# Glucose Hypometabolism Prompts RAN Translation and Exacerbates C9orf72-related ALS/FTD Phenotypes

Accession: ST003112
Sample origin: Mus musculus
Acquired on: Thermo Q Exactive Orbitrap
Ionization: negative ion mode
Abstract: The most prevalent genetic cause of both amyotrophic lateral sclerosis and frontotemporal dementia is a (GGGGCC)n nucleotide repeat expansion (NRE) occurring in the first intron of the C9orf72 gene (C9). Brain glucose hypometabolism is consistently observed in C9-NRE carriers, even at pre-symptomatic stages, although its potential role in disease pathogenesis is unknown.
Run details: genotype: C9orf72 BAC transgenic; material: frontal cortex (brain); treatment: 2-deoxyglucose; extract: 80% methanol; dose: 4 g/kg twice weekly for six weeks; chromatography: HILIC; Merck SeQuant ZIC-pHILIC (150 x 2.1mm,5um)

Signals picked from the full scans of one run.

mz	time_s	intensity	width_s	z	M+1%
435.203	203	6.5e4	17	-	-
180.067	203	3.3e4	79	-	-
193.108	204	5.0e4	13	-	-
116.080	204	3.5e4	28	-	-
118.051	204	2.5e4	20	-	-
122.025	206	2.6e5	245	1	13
134.895	206	1.7e5	38	-	-
112.994	206	1.7e5	10	-	-
113.115	206	1.1e5	9	-	-
105.019	206	1.0e5	59	-	-
355.075	206	9.3e4	18	1	13
127.004	206	7.2e4	11	-	-
136.892	206	6.3e4	31	-	-
183.049	206	3.1e4	9	-	-
115.051	207	2.8e4	110	-	-
125.900	208	5.0e4	18	-	-
281.249	208	3.3e4	206	-	-
209.990	208	2.5e4	29	-	-
181.062	209	1.1e5	18	-	-
132.868	209	3.1e4	20	-	-
197.082	209	2.5e4	9	-	-
224.894	210	1.0e5	16	-	-
114.936	210	8.4e4	22	-	-
112.952	210	7.9e4	9	-	-
354.105	210	4.0e4	19	-	-
271.057	210	3.5e4	15	-	-
165.041	210	3.1e4	25	-	-
287.002	212	1.5e5	24	1	12
164.891	212	1.1e5	16	-	-
403.213	212	4.7e4	15	-	-
120.901	213	2.2e5	15	-	-
222.897	213	1.1e5	17	-	-
226.891	213	4.9e4	12	-	-
242.086	213	4.6e4	21	-	-
357.187	213	4.0e4	19	-	-
122.898	213	2.7e4	12	-	-
149.061	213	2.5e4	53	-	-
277.060	215	2.3e5	19	1	11
95.025	215	6.6e4	30	-	-
125.900	215	4.0e4	19	-	-
193.050	215	3.2e4	41	-	-
115.076	217	3.2e5	135	-	-
125.036	217	2.1e5	33	-	-
199.007	217	1.5e5	18	-	-
304.079	217	9.6e4	21	1	16
105.019	217	8.9e4	8	-	-
113.016	219	1.1e5	10	-	-
114.936	222	9.7e4	17	-	-
186.113	223	1.7e5	37	1	10
174.023	223	3.7e4	17	-	-
183.103	223	3.6e4	57	-	-
180.034	227	2.6e4	16	-	-
205.035	228	1.7e5	20	-	-
189.113	231	1.3e5	40	1	12
349.002	231	3.8e4	26	-	-
119.030	231	3.1e4	33	-	-
171.012	232	8.4e4	17	-	-
139.088	233	5.3e4	30	-	-
172.991	233	3.2e4	13	-	-
168.103	233	2.6e4	33	-	-
119.031	235	2.7e4	24	-	-
98.949	236	2.1e5	12	-	-
100.946	236	7.9e4	12	-	-
164.035	239	1.4e5	22	-	-
129.031	239	7.3e4	21	-	-
214.145	239	2.9e4	38	-	-
188.986	240	9.3e4	13	-	-
83.050	240	5.7e4	23	-	-
248.079	240	3.4e4	20	-	-
308.100	241	3.9e4	20	-	-
114.936	243	1.4e5	17	-	-
113.036	243	9.0e4	168	-	-
202.109	243	5.0e4	33	-	-
236.093	243	3.9e4	30	-	-
173.118	244	4.8e4	46	-	-
143.916	244	3.7e4	34	-	-
206.082	247	2.6e4	33	-	-
87.020	248	1.5e5	15	-	-
114.936	249	1.5e5	5	-	-
181.009	251	1.0e5	123	-	-
215.994	251	6.5e4	34	-	-
340.924	251	3.2e4	87	-	-
210.026	252	8.8e4	20	-	-
114.936	253	1.6e5	13	-	-
187.061	253	4.6e4	24	-	-
192.030	260	2.6e4	24	-	-
229.021	263	3.4e4	16	-	-
168.999	264	7.6e4	17	-	-
204.971	264	4.3e4	92	-	-
215.998	264	3.5e4	12	-	-
198.041	264	3.3e4	15	-	-
119.030	265	3.2e4	16	-	-
199.061	268	2.5e4	62	-	-
166.051	269	1.7e5	18	1	8
251.005	269	5.3e4	21	-	-
114.936	271	1.7e5	15	-	-
119.031	271	3.4e4	29	-	-
287.089	273	3.2e5	16	1	12
261.134	273	2.3e5	23	1	14
290.063	273	1.0e5	16	-	-
265.041	273	5.7e4	17	-	-
263.044	275	1.9e5	16	-	-
242.013	275	9.0e4	16	-	-
119.038	275	6.7e4	7	-	-
161.064	275	4.0e4	16	-	-
111.016	277	2.8e4	8	-	-
172.830	278	1.9e5	118	-	-
172.098	278	8.3e4	35	-	-
174.829	278	8.2e4	117	-	-
176.826	280	3.1e4	105	-	-
125.072	280	2.8e4	27	-	-
162.903	280	2.7e4	12	-	-
83.014	281	4.6e4	16	-	-
151.012	281	4.3e4	14	-	-
183.066	281	4.0e4	17	-	-
161.082	281	3.4e4	36	-	-
112.017	282	5.8e4	13	-	-
409.190	284	1.4e5	31	1	19
133.992	284	1.1e5	12	-	-
147.947	284	6.3e4	96	-	-
193.023	284	5.6e4	13	-	-
122.072	284	3.5e4	96	-	-
192.067	285	6.2e4	19	-	-
111.016	285	4.3e4	12	-	-
162.077	285	4.2e4	14	-	-
168.836	286	2.7e5	117	-	-
205.072	286	2.3e5	14	1	9
349.002	288	1.9e5	13	1	18
295.068	288	1.4e5	16	-	-
203.093	289	1.3e5	17	1	10
147.066	290	8.9e4	14	-	-
319.195	290	7.2e4	18	-	-
83.050	290	5.2e4	14	-	-
277.110	291	8.2e4	12	-	-
315.106	291	7.6e4	12	-	-
125.900	293	7.0e4	68	-	-
269.080	293	4.5e4	13	-	-
119.039	293	3.9e4	103	-	-
201.077	293	3.8e4	15	-	-
194.049	293	2.6e4	18	-	-
119.030	294	3.6e4	21	-	-
149.945	295	3.3e4	77	-	-
220.065	295	3.2e4	18	-	-
159.103	297	1.9e5	13	1	12
333.008	298	2.0e5	13	1	17
132.982	299	6.2e4	154	-	-
142.957	302	8.1e4	15	-	-
241.119	302	4.9e4	18	-	-
144.955	302	2.7e4	14	-	-
121.031	304	1.2e5	6	-	-
201.124	305	1.1e5	16	-	-
157.051	305	1.1e5	47	-	-
205.035	305	8.3e4	22	-	-
288.620	305	4.0e4	21	-	-
151.007	305	2.6e4	22	-	-
161.045	307	1.4e5	55	-	-
125.900	307	7.9e4	11	-	-
246.981	307	4.8e4	52	-	-
441.180	307	4.4e4	21	-	-
142.015	307	2.6e4	81	-	-
141.023	307	2.6e4	27	-	-
123.902	309	2.5e5	139	-	-
299.006	309	1.5e5	33	-	-
188.093	309	9.1e4	16	-	-
83.025	309	5.9e4	165	-	-
530.280	309	4.3e4	18	-	-
178.018	309	4.1e4	22	-	-
468.221	309	4.0e4	10	-	-
466.778	309	3.5e4	10	-	-
138.988	309	3.4e4	105	-	-
326.270	310	9.3e4	17	-	-
134.087	310	4.7e4	17	-	-
364.067	310	4.2e4	14	-	-
126.056	310	4.0e4	47	-	-
393.196	310	3.8e4	21	-	-
409.117	310	3.5e4	21	-	-
194.046	310	2.9e4	12	-	-
117.929	310	2.9e4	26	-	-
326.171	310	2.8e4	16	-	-
637.160	311	2.8e5	18	-	-
330.089	311	2.1e5	21	-	-
305.067	311	1.9e5	18	-	-
441.120	311	1.5e5	13	1	22
134.042	311	1.1e5	17	-	-
105.019	311	9.6e4	127	-	-
116.972	311	9.1e4	142	-	-
636.164	311	8.4e4	16	-	-
349.096	311	6.6e4	16	-	-
370.075	311	6.0e4	16	-	-
152.986	311	5.4e4	13	-	-
335.189	311	4.4e4	19	-	-
436.195	311	4.0e4	11	-	-
271.105	311	4.0e4	21	-	-
127.897	311	3.9e4	119	-	-
380.083	311	3.7e4	17	-	-
134.040	311	3.5e4	12	-	-
302.048	311	3.5e4	8	-	-
555.167	311	3.2e4	8	-	-
149.028	311	3.1e4	13	-	-
260.151	311	2.8e4	11	-	-
